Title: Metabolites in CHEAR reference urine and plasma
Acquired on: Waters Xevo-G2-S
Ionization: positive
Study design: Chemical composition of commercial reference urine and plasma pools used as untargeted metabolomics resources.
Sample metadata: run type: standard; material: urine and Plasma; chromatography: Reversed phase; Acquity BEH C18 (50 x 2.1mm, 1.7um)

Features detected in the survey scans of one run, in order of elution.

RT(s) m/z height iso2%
186 146.059 1.8e2 -
186 145.048 1.6e2 -
186 239.060 1.2e2 -
186 142.049 8.9e1 -
187 145.053 1.4e2 -
187 159.009 7.5e1 -
188 160.241 1.7e2 -
188 194.105 1.6e2 -
188 158.072 9.7e1 -
189 118.078 1.6e2 -
189 200.013 9.8e1 -
190 171.150 2.6e2 -
190 161.081 2.6e2 -
190 134.058 2.1e2 -
190 145.083 2.0e2 -
190 112.032 1.7e2 -
190 337.111 1.4e2 -
190 283.953 1.2e2 -
191 116.049 2.2e2 -
191 145.079 2.0e2 -
191 161.102 1.7e2 -
191 163.077 1.0e2 -
192 187.117 2.6e2 -
192 170.060 1.8e2 -
192 149.064 1.6e2 -
192 195.119 7.2e1 -
193 155.976 1.7e2 -
193 224.143 1.3e2 -
194 194.113 2.9e2 -
194 222.116 1.7e2 -
196 170.084 2.8e2 -
196 214.987 1.9e2 -
196 208.104 7.3e1 -
197 214.994 1.8e2 -
198 258.127 9.9e1 -
200 160.248 2.5e2 -
200 116.053 2.4e2 -
200 337.111 1.5e2 -
201 337.104 1.9e2 -
201 139.986 1.5e2 -
